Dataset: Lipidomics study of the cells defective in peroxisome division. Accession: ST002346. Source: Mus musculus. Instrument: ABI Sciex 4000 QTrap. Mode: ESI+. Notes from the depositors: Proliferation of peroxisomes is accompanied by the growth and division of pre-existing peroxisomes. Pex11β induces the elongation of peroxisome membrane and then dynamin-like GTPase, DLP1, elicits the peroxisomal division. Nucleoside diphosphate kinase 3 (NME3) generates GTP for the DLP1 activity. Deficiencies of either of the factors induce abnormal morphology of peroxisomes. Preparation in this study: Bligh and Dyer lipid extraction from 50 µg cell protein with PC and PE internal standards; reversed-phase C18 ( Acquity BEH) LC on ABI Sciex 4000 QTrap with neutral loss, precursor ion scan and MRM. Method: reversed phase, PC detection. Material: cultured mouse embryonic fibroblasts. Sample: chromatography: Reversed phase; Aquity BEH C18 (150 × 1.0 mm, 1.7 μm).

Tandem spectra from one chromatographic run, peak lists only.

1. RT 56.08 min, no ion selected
[748.3:41]
[748.5:75]
[748.9:100]
[749.6:41]
[749.9:30]
[750.1:25]
[774.6:61]
[774.9:91]
[775.5:36]
[775.8:43]
[776.0:41]
[776.5:20]
[800.6:27]
[800.8:30]

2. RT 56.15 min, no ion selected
[748.8:78]
[749.6:29]
[749.9:31]
[774.3:25]
[774.7:89]
[774.9:100]
[775.1:84]
[775.6:42]
[775.8:42]
[776.1:44]
[800.6:24]
[800.9:27]
[801.1:27]
[801.9:18]

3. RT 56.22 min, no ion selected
[748.8:91]
[749.4:33]
[749.8:29]
[750.1:20]
[774.4:40]
[774.8:100]
[775.5:38]
[775.8:42]
[776.0:40]
[800.5:24]
[800.8:38]
[801.1:29]
[801.5:27]
[802.0:24]

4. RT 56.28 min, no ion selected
[748.2:17]
[748.7:59]
[749.0:48]
[749.3:37]
[749.5:17]
[749.7:26]
[774.9:100]
[775.5:39]
[775.9:43]
[776.1:28]
[800.5:24]
[800.8:35]
[801.0:48]
[801.9:24]

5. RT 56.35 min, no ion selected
[748.6:50]
[748.9:83]
[749.1:64]
[749.4:28]
[749.6:28]
[749.9:39]
[774.6:69]
[774.9:100]
[775.3:50]
[775.7:64]
[775.9:56]
[800.5:31]
[800.8:36]
[801.0:44]

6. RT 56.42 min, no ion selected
[748.4:25]
[748.9:78]
[749.5:28]
[749.8:41]
[774.7:100]
[775.1:88]
[775.7:50]
[776.0:34]
[776.2:53]
[800.7:56]
[801.0:38]
[801.2:38]
[801.4:28]
[801.6:38]

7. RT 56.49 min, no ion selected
[748.5:43]
[748.8:40]
[749.1:70]
[749.3:27]
[774.7:100]
[775.0:70]
[775.3:40]
[775.6:47]
[775.8:33]
[776.0:30]
[800.1:23]
[800.7:30]
[801.0:47]
[843.1:23]

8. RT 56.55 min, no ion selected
[748.3:21]
[748.7:42]
[749.0:30]
[749.3:27]
[749.7:18]
[750.1:30]
[774.6:64]
[774.9:100]
[775.7:48]
[776.1:42]
[777.2:18]
[800.4:21]
[800.6:39]
[801.0:45]

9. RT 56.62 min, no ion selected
[748.9:54]
[749.2:29]
[774.4:50]
[774.7:100]
[775.0:100]
[775.3:54]
[775.5:42]
[775.8:29]
[776.1:33]
[800.5:33]
[800.8:42]
[801.1:33]
[816.4:29]
[816.9:33]

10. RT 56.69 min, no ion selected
[748.5:43]
[749.0:48]
[774.8:100]
[775.0:76]
[775.3:62]
[775.9:43]
[776.1:57]
[800.2:38]
[800.9:62]
[801.1:38]
[816.7:43]
[816.7:67]
[817.0:33]
[817.3:33]

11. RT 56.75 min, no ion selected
[748.6:47]
[748.9:59]
[749.2:41]
[749.7:35]
[773.7:35]
[774.7:82]
[775.0:94]
[775.9:41]
[800.9:53]
[816.6:47]
[816.9:100]
[817.2:47]
[842.8:71]
[843.7:41]

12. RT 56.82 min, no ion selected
[748.7:67]
[749.1:47]
[749.7:40]
[774.9:100]
[775.8:53]
[801.0:53]
[816.3:67]
[816.6:80]
[816.9:67]
[817.2:67]
[817.6:80]
[842.7:87]
[843.2:60]
[844.3:67]
